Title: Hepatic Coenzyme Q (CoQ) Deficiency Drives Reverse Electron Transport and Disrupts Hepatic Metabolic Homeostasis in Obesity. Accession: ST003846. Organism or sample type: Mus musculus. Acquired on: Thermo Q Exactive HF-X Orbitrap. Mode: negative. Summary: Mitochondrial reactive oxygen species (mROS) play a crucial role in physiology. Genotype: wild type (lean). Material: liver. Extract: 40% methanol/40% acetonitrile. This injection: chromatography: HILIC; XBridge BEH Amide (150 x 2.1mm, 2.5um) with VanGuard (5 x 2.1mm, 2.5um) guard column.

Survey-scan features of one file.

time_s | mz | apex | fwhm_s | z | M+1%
459 | 316.889 | 8.2e4 | 22 | - | -
459 | 144.028 | 5.6e4 | 11 | - | -
459 | 208.021 | 3.8e4 | 10 | - | -
459 | 161.057 | 2.8e4 | 13 | - | -
459 | 188.018 | 2.2e4 | 11 | - | -
459 | 434.949 | 1.9e4 | 11 | - | -
459 | 262.025 | 1.8e4 | 10 | - | -
460 | 202.072 | 7.4e4 | 14 | - | -
460 | 232.925 | 6.4e4 | 15 | - | -
460 | 312.898 | 4.2e4 | 16 | - | -
460 | 376.856 | 3.4e4 | 19 | - | -
460 | 378.852 | 3.2e4 | 15 | - | -
460 | 175.953 | 2.9e4 | 15 | - | -
460 | 204.913 | 2.7e4 | 12 | - | -
460 | 374.860 | 2.3e4 | 16 | - | -
460 | 216.924 | 2.2e4 | 23 | - | -
460 | 386.921 | 2.2e4 | 12 | - | -
460 | 292.946 | 1.9e4 | 13 | - | -
460 | 334.896 | 1.9e4 | 8 | - | -
460 | 134.895 | 1.9e4 | 21 | - | -
461 | 314.894 | 4.9e4 | 16 | 1 | 21
461 | 294.887 | 2.0e4 | 19 | - | -
461 | 155.947 | 1.9e4 | 20 | - | -
464 | 113.025 | 1.4e5 | 7 | - | -
464 | 87.045 | 1.2e5 | 53 | - | -
464 | 144.067 | 5.6e4 | 12 | - | -
464 | 181.917 | 4.6e4 | 23 | - | -
464 | 140.987 | 3.7e4 | 32 | - | -
464 | 170.046 | 3.1e4 | 14 | - | -
464 | 112.986 | 1.8e4 | 89 | - | -
466 | 378.055 | 8.3e4 | 7 | - | -
466 | 78.959 | 4.6e4 | 7 | - | -
466 | 311.947 | 4.4e4 | 10 | - | -
466 | 358.026 | 3.3e4 | 10 | - | -
466 | 215.046 | 2.9e4 | 8 | - | -
466 | 313.945 | 2.6e4 | 7 | - | -
466 | 400.037 | 2.5e4 | 8 | - | -
466 | 423.998 | 2.2e4 | 8 | - | -
466 | 276.023 | 1.8e4 | 5 | - | -
467 | 318.034 | 1.3e5 | 10 | - | -
467 | 376.136 | 1.2e5 | 8 | 1 | 17
467 | 451.086 | 1.1e5 | 7 | - | -
467 | 424.579 | 6.8e4 | 10 | 2 | 59
467 | 429.105 | 6.7e4 | 7 | - | -
467 | 140.012 | 4.8e4 | 7 | - | -
467 | 388.014 | 4.8e4 | 5 | - | -
467 | 430.073 | 4.7e4 | 7 | - | -
467 | 341.995 | 4.2e4 | 8 | - | -
467 | 372.038 | 3.9e4 | 8 | - | -
467 | 312.017 | 3.7e4 | 7 | - | -
467 | 556.165 | 3.2e4 | 5 | - | -
467 | 394.020 | 3.1e4 | 7 | - | -
467 | 408.091 | 2.9e4 | 7 | - | -
467 | 465.117 | 2.5e4 | 11 | - | -
467 | 405.096 | 2.5e4 | 11 | - | -
467 | 152.996 | 2.4e4 | 7 | - | -
467 | 290.934 | 2.0e4 | 10 | - | -
468 | 113.025 | 1.7e5 | 7 | - | -
468 | 372.953 | 9.3e4 | 13 | - | -
468 | 275.039 | 8.4e4 | 11 | - | -
468 | 100.969 | 6.6e4 | 83 | - | -
468 | 354.057 | 6.6e4 | 7 | - | -
468 | 354.943 | 5.2e4 | 13 | - | -
468 | 116.973 | 4.9e4 | 5 | - | -
468 | 376.039 | 4.4e4 | 9 | - | -
468 | 374.949 | 4.4e4 | 13 | - | -
468 | 296.972 | 3.5e4 | 15 | - | -
468 | 72.993 | 2.7e4 | 15 | - | -
468 | 100.012 | 2.6e4 | 8 | - | -
468 | 215.017 | 2.6e4 | 10 | - | -
468 | 278.013 | 2.5e4 | 14 | - | -
468 | 238.878 | 2.4e4 | 79 | - | -
468 | 290.985 | 2.3e4 | 13 | - | -
468 | 219.176 | 2.0e4 | 42 | - | -
468 | 216.945 | 2.0e4 | 16 | - | -
468 | 341.109 | 1.8e4 | 27 | - | -
470 | 133.014 | 1.2e5 | 16 | - | -
470 | 116.996 | 1.1e5 | 12 | - | -
470 | 117.042 | 9.2e4 | 6 | - | -
470 | 175.025 | 7.2e4 | 14 | - | -
470 | 294.976 | 5.2e4 | 15 | - | -
470 | 210.039 | 3.4e4 | 12 | - | -
470 | 163.025 | 2.8e4 | 15 | - | -
470 | 357.042 | 2.1e4 | 11 | - | -
470 | 333.044 | 1.8e4 | 8 | - | -
470 | 201.997 | 1.8e4 | 12 | - | -
471 | 154.996 | 3.0e4 | 11 | - | -
471 | 135.971 | 1.9e4 | 137 | - | -
474 | 199.023 | 8.8e4 | 11 | - | -
474 | 214.988 | 8.4e4 | 11 | - | -
474 | 305.849 | 8.1e4 | 12 | - | -
474 | 303.851 | 6.5e4 | 12 | - | -
474 | 257.028 | 4.4e4 | 11 | - | -
474 | 356.939 | 4.0e4 | 13 | - | -
474 | 307.846 | 3.7e4 | 12 | - | -
474 | 343.000 | 2.4e4 | 8 | - | -
474 | 378.994 | 2.2e4 | 8 | - | -
474 | 296.968 | 2.2e4 | 5 | - | -
474 | 178.994 | 2.0e4 | 9 | - | -
474 | 172.977 | 1.8e4 | 9 | - | -
475 | 218.913 | 7.8e4 | 13 | - | -
475 | 260.997 | 6.2e4 | 10 | - | -
475 | 296.991 | 4.6e4 | 9 | - | -
475 | 303.008 | 4.6e4 | 10 | - | -
475 | 326.969 | 4.0e4 | 8 | - | -
475 | 244.966 | 3.4e4 | 12 | - | -
475 | 300.992 | 2.7e4 | 8 | - | -
475 | 279.010 | 2.7e4 | 7 | - | -
475 | 336.983 | 2.0e4 | 11 | - | -
475 | 217.030 | 1.9e4 | 6 | - | -
475 | 284.099 | 1.9e4 | 8 | - | -
475 | 408.972 | 1.8e4 | 5 | - | -
476 | 103.957 | 1.2e5 | 198 | - | -
476 | 320.092 | 1.2e5 | 8 | 1 | 9
476 | 359.120 | 1.1e5 | 6 | - | -
476 | 261.059 | 8.6e4 | 6 | - | -
476 | 215.033 | 6.7e4 | 8 | - | -
476 | 363.098 | 3.4e4 | 13 | - | -
476 | 343.062 | 2.7e4 | 5 | - | -
476 | 125.025 | 2.4e4 | 8 | - | -
476 | 283.041 | 2.4e4 | 6 | - | -
476 | 201.038 | 2.2e4 | 6 | - | -
476 | 268.851 | 2.1e4 | 15 | - | -
476 | 146.908 | 2.1e4 | 47 | - | -
478 | 228.932 | 8.1e4 | 25 | - | -
478 | 87.009 | 4.8e4 | 31 | - | -
479 | 146.046 | 8.5e4 | 9 | - | -
479 | 198.954 | 3.0e4 | 28 | - | -
480 | 131.083 | 1.6e5 | 9 | - | -
480 | 294.904 | 3.5e4 | 20 | - | -
480 | 267.072 | 2.0e4 | 9 | - | -
482 | 174.089 | 2.1e5 | 9 | - | -
482 | 162.960 | 1.1e5 | 25 | - | -
482 | 310.935 | 7.2e4 | 24 | - | -
482 | 153.028 | 4.1e4 | 13 | - | -
482 | 213.050 | 3.5e4 | 16 | - | -
482 | 114.020 | 3.1e4 | 16 | - | -
482 | 376.907 | 2.9e4 | 20 | - | -
482 | 264.926 | 2.8e4 | 27 | - | -
482 | 235.031 | 2.5e4 | 12 | - | -
482 | 256.092 | 2.4e4 | 12 | - | -
482 | 196.071 | 2.1e4 | 7 | - | -
482 | 572.080 | 1.8e4 | 8 | - | -
483 | 113.036 | 6.1e4 | 13 | - | -
483 | 101.025 | 4.2e4 | 28 | - | -
485 | 158.911 | 1.5e5 | 24 | - | -
486 | 76.970 | 1.9e5 | 40 | - | -
486 | 188.940 | 9.6e4 | 27 | - | -
486 | 103.004 | 6.8e4 | 34 | - | -
486 | 142.996 | 5.7e4 | 20 | - | -
486 | 334.896 | 2.2e4 | 24 | - | -
486 | 434.949 | 1.8e4 | 20 | - | -
487 | 174.041 | 1.1e5 | 8 | - | -
487 | 784.152 | 1.0e5 | 8 | 1 | 28
489 | 391.571 | 5.9e4 | 8 | 2 | 28
489 | 288.145 | 2.6e4 | 9 | - | -
490 | 116.035 | 5.9e4 | 9 | - | -
490 | 423.572 | 3.4e4 | 8 | - | -
490 | 236.078 | 2.7e4 | 8 | - | -
490 | 370.890 | 2.6e4 | 24 | - | -
490 | 134.047 | 2.3e4 | 12 | - | -
490 | 138.020 | 2.1e4 | 36 | - | -
491 | 156.030 | 1.2e5 | 9 | - | -
491 | 270.943 | 1.1e5 | 27 | - | -
491 | 352.946 | 5.2e4 | 25 | - | -
491 | 392.938 | 2.8e4 | 21 | - | -
491 | 141.048 | 2.6e4 | 12 | - | -
491 | 236.879 | 2.6e4 | 129 | - | -
491 | 169.012 | 2.4e4 | 16 | - | -
491 | 406.097 | 2.0e4 | 9 | - | -
491 | 486.974 | 1.8e4 | 19 | - | -
493 | 240.964 | 6.5e4 | 69 | - | -
493 | 280.957 | 6.4e4 | 27 | - | -
493 | 346.929 | 5.5e4 | 25 | - | -
493 | 362.960 | 4.5e4 | 23 | - | -
493 | 304.918 | 4.0e4 | 25 | - | -
493 | 144.976 | 3.0e4 | 16 | - | -
493 | 182.922 | 2.3e4 | 23 | - | -
493 | 369.099 | 2.2e4 | 9 | - | -
493 | 181.940 | 2.1e4 | 25 | - | -
494 | 272.883 | 6.9e4 | 9 | - | -
494 | 236.953 | 6.3e4 | 29 | - | -
494 | 307.115 | 3.8e4 | 7 | - | -
494 | 196.902 | 3.2e4 | 9 | - | -
494 | 198.990 | 3.1e4 | 20 | - | -
494 | 276.875 | 2.3e4 | 9 | - | -
494 | 274.879 | 2.0e4 | 12 | - | -
494 | 352.857 | 2.0e4 | 12 | - | -
495 | 417.571 | 1.7e5 | 8 | 2 | 31
495 | 99.926 | 1.1e5 | 25 | - | -
496 | 337.063 | 2.1e5 | 7 | - | -
496 | 146.078 | 9.0e4 | 5 | - | -
496 | 146.013 | 5.3e4 | 7 | - | -
496 | 284.007 | 5.3e4 | 7 | - | -
496 | 122.970 | 4.3e4 | 20 | - | -
496 | 198.054 | 3.9e4 | 5 | - | -
496 | 141.047 | 3.8e4 | 18 | - | -
496 | 372.027 | 3.2e4 | 8 | - | -
496 | 146.110 | 3.0e4 | 5 | - | -
496 | 266.005 | 2.3e4 | 5 | - | -
496 | 395.988 | 2.0e4 | 8 | - | -
498 | 359.045 | 1.6e5 | 7 | - | -
498 | 243.944 | 1.2e5 | 5 | - | -
498 | 290.023 | 1.1e5 | 8 | - | -
498 | 326.017 | 1.0e5 | 7 | - | -
498 | 156.991 | 1.0e5 | 64 | - | -
498 | 353.028 | 7.9e4 | 5 | - | -
498 | 245.942 | 7.7e4 | 5 | - | -
498 | 147.043 | 6.3e4 | 7 | - | -
498 | 332.034 | 6.3e4 | 8 | - | -
498 | 174.052 | 6.1e4 | 5 | - | -
498 | 231.024 | 5.2e4 | 5 | - | -
498 | 355.995 | 4.7e4 | 8 | - | -
498 | 225.062 | 4.6e4 | 7 | - | -
498 | 408.020 | 4.5e4 | 8 | - | -
498 | 399.037 | 4.5e4 | 5 | - | -
498 | 317.922 | 4.4e4 | 7 | - | -
498 | 273.992 | 4.2e4 | 8 | - | -
498 | 221.983 | 4.0e4 | 5 | - | -
498 | 366.010 | 3.9e4 | 8 | - | -
498 | 435.031 | 3.8e4 | 5 | - | -
498 | 273.891 | 3.7e4 | 7 | - | -
498 | 261.987 | 3.4e4 | 5 | - | -
498 | 202.004 | 3.3e4 | 5 | - | -
498 | 313.985 | 2.9e4 | 9 | - | -
498 | 305.064 | 2.8e4 | 48 | - | -
498 | 279.233 | 2.8e4 | 48 | - | -
498 | 182.922 | 2.7e4 | 9 | - | -
498 | 389.971 | 2.3e4 | 8 | - | -
498 | 319.918 | 2.3e4 | 11 | - | -
498 | 349.978 | 2.2e4 | 8 | - | -
498 | 448.012 | 2.0e4 | 7 | - | -
499 | 686.101 | 5.0e4 | 5 | - | -
499 | 310.102 | 4.5e4 | 7 | - | -
499 | 140.987 | 3.2e4 | 11 | - | -
499 | 431.981 | 2.0e4 | 8 | - | -
499 | 299.912 | 1.9e4 | 15 | - | -
499 | 301.907 | 1.9e4 | 21 | - | -
500 | 218.067 | 8.4e4 | 8 | - | -
500 | 335.075 | 5.9e4 | 7 | - | -
500 | 286.093 | 4.4e4 | 5 | - | -
500 | 374.860 | 2.4e4 | 12 | - | -
502 | 132.958 | 2.4e4 | 13 | - | -
503 | 71.014 | 1.1e5 | 9 | - | -
503 | 232.911 | 7.7e4 | 8 | - | -
503 | 276.992 | 2.7e4 | 5 | - | -
503 | 234.908 | 2.1e4 | 8 | - | -
503 | 146.966 | 1.9e4 | 13 | - | -
505 | 230.913 | 1.4e5 | 8 | - | -
505 | 236.999 | 8.4e4 | 7 | - | -
505 | 215.937 | 8.1e4 | 9 | - | -
505 | 72.993 | 4.7e4 | 9 | - | -
505 | 154.996 | 4.5e4 | 8 | - | -
505 | 230.982 | 4.0e4 | 7 | - | -
505 | 312.985 | 3.4e4 | 7 | - | -
505 | 388.948 | 2.5e4 | 9 | - | -
505 | 215.017 | 2.4e4 | 8 | - | -
505 | 390.944 | 2.1e4 | 8 | - | -
505 | 132.636 | 2.0e4 | 7 | - | -
506 | 355.088 | 2.7e4 | 13 | - | -
506 | 510.935 | 2.7e4 | 13 | - | -
506 | 122.022 | 2.3e4 | 17 | - | -
506 | 141.109 | 2.3e4 | 14 | - | -
506 | 434.949 | 2.0e4 | 31 | - | -
506 | 283.029 | 1.8e4 | 11 | - | -
506 | 220.945 | 1.8e4 | 32 | - | -
507 | 286.974 | 1.0e5 | 33 | - | -
507 | 140.986 | 4.6e4 | 15 | - | -
507 | 273.038 | 4.0e4 | 6 | - | -
507 | 345.016 | 3.6e4 | 32 | - | -
507 | 386.921 | 3.4e4 | 33 | - | -
507 | 116.973 | 3.4e4 | 33 | - | -
507 | 163.025 | 3.0e4 | 9 | - | -
507 | 392.938 | 2.7e4 | 17 | - | -
507 | 202.026 | 2.1e4 | 55 | - | -
508 | 204.971 | 2.1e5 | 13 | - | -
508 | 246.981 | 1.7e5 | 33 | 1 | 7
508 | 256.996 | 1.6e5 | 62 | 1 | 9
508 | 270.943 | 1.3e5 | 32 | - | -
508 | 338.999 | 1.1e5 | 33 | - | -
508 | 322.967 | 1.0e5 | 37 | - | -
508 | 381.009 | 1.0e5 | 34 | 1 | 15
508 | 143.021 | 7.1e4 | 80 | - | -
508 | 362.960 | 6.9e4 | 33 | - | -
508 | 280.957 | 6.6e4 | 34 | - | -
508 | 305.023 | 5.6e4 | 33 | - | -
508 | 404.971 | 5.3e4 | 33 | - | -
508 | 254.991 | 4.9e4 | 6 | - | -
508 | 444.963 | 4.9e4 | 13 | - | -
508 | 374.992 | 4.6e4 | 40 | - | -
508 | 428.932 | 4.6e4 | 15 | - | -
508 | 421.002 | 4.5e4 | 33 | - | -
508 | 376.907 | 4.2e4 | 12 | - | -
508 | 368.977 | 4.0e4 | 12 | - | -
508 | 486.974 | 3.5e4 | 13 | - | -
508 | 463.012 | 3.3e4 | 32 | - | -
508 | 218.999 | 3.1e4 | 51 | - | -
508 | 410.988 | 3.1e4 | 15 | - | -
508 | 144.976 | 3.1e4 | 13 | - | -
508 | 452.893 | 2.8e4 | 13 | - | -
508 | 526.966 | 2.3e4 | 16 | - | -
508 | 438.946 | 2.3e4 | 19 | - | -
508 | 456.995 | 2.0e4 | 40 | - | -
508 | 422.915 | 1.8e4 | 13 | - | -
508 | 334.896 | 1.7e4 | 15 | - | -
510 | 328.984 | 6.6e4 | 32 | - | -
510 | 346.929 | 6.4e4 | 33 | - | -
510 | 352.946 | 5.4e4 | 31 | - | -
510 | 219.007 | 5.4e4 | 55 | - | -
510 | 333.059 | 4.7e4 | 7 | - | -
510 | 263.013 | 4.3e4 | 33 | - | -
510 | 468.924 | 2.6e4 | 20 | - | -
510 | 534.896 | 2.0e4 | 9 | - | -
510 | 254.961 | 1.9e4 | 79 | - | -
510 | 387.026 | 1.9e4 | 29 | - | -
511 | 262.093 | 2.7e4 | 5 | - | -
512 | 351.057 | 1.3e5 | 5 | - | -
512 | 373.039 | 6.0e4 | 7 | - | -
512 | 177.041 | 1.9e4 | 8 | - | -
514 | 182.044 | 9.8e4 | 5 | - | -
514 | 264.047 | 4.2e4 | 5 | - | -
514 | 142.051 | 3.3e4 | 5 | - | -
514 | 116.072 | 2.5e4 | 8 | - | -
514 | 239.115 | 1.7e4 | 5 | - | -
515 | 141.048 | 3.8e4 | 15 | - | -
516 | 236.015 | 1.1e5 | 12 | - | -
516 | 154.012 | 1.0e5 | 10 | - | -
516 | 232.979 | 8.6e4 | 33 | - | -
516 | 200.057 | 8.2e4 | 5 | - | -
516 | 240.871 | 7.3e4 | 25 | - | -
516 | 229.998 | 5.0e4 | 10 | - | -
516 | 214.034 | 3.6e4 | 9 | - | -
516 | 248.969 | 3.1e4 | 10 | - | -
516 | 276.008 | 2.8e4 | 12 | - | -
516 | 312.001 | 2.7e4 | 13 | - | -
516 | 318.019 | 2.4e4 | 10 | - | -
516 | 329.974 | 2.4e4 | 10 | - | -
516 | 394.005 | 2.0e4 | 9 | - | -
516 | 259.977 | 1.7e4 | 9 | - | -
518 | 204.971 | 1.6e5 | 6 | - | -
518 | 225.099 | 3.0e4 | 6 | - | -
518 | 182.922 | 2.0e4 | 16 | - | -
518 | 386.034 | 1.9e4 | 9 | - | -
519 | 236.759 | 1.1e5 | 12 | - | -
519 | 116.900 | 4.2e4 | 19 | - | -
519 | 212.800 | 3.3e4 | 13 | - | -
519 | 155.947 | 2.8e4 | 30 | - | -
519 | 114.020 | 1.9e4 | 12 | - | -
519 | 216.796 | 1.9e4 | 12 | - | -
520 | 110.985 | 1.4e5 | 6 | - | -
520 | 78.959 | 1.1e5 | 6 | - | -
520 | 140.925 | 3.1e4 | 16 | - | -
520 | 216.924 | 2.6e4 | 19 | - | -
520 | 238.757 | 2.5e4 | 10 | - | -
520 | 332.982 | 2.1e4 | 42 | - | -
520 | 192.989 | 2.1e4 | 5 | - | -
520 | 254.811 | 2.0e4 | 16 | - | -
522 | 173.958 | 1.2e5 | 32 | 1 | 17
522 | 214.798 | 3.3e4 | 10 | - | -
522 | 141.048 | 2.6e4 | 41 | - | -
522 | 182.922 | 1.9e4 | 15 | - | -
522 | 192.879 | 1.8e4 | 17 | - | -
524 | 181.917 | 3.3e4 | 8 | - | -
524 | 196.075 | 2.7e4 | 6 | - | -
525 | 414.985 | 2.1e4 | 36 | - | -
525 | 203.023 | 2.1e4 | 61 | - | -
525 | 429.115 | 1.8e4 | 6 | - | -
527 | 247.094 | 3.2e4 | 7 | - | -
530 | 404.058 | 1.9e5 | 7 | - | -
530 | 99.926 | 1.1e5 | 11 | - | -
530 | 343.070 | 8.7e4 | 11 | 1 | 12
530 | 258.039 | 6.7e4 | 6 | - | -
530 | 558.065 | 6.3e4 | 6 | - | -
530 | 808.121 | 5.7e4 | 7 | - | -
530 | 198.990 | 3.4e4 | 13 | - | -
530 | 365.051 | 2.1e4 | 14 | - | -
530 | 197.994 | 1.8e4 | 27 | - | -
531 | 196.994 | 1.6e5 | 33 | - | -
531 | 140.987 | 3.4e4 | 28 | - | -
531 | 374.860 | 1.8e4 | 13 | - | -
532 | 203.067 | 1.2e5 | 6 | - | -
532 | 357.104 | 1.1e5 | 15 | 1 | 12
532 | 307.115 | 9.8e4 | 8 | 1 | 13
532 | 292.946 | 3.6e4 | 29 | - | -
532 | 185.057 | 3.5e4 | 6 | - | -
532 | 128.035 | 3.1e4 | 11 | - | -
532 | 321.131 | 2.5e4 | 9 | - | -
532 | 225.049 | 1.9e4 | 5 | - | -
534 | 234.921 | 2.1e5 | 32 | - | -
534 | 368.038 | 1.6e5 | 5 | 1 | 11
534 | 510.062 | 1.4e5 | 5 | 1 | 15
534 | 347.053 | 1.1e5 | 5 | - | -
534 | 294.942 | 9.2e4 | 15 | - | -
534 | 504.045 | 9.1e4 | 5 | - | -
534 | 134.047 | 8.0e4 | 8 | - | -
534 | 532.044 | 7.4e4 | 5 | - | -
534 | 450.041 | 6.4e4 | 5 | - | -
534 | 312.898 | 6.4e4 | 8 | - | -
534 | 314.894 | 5.3e4 | 12 | - | -
534 | 608.030 | 4.6e4 | 5 | - | -
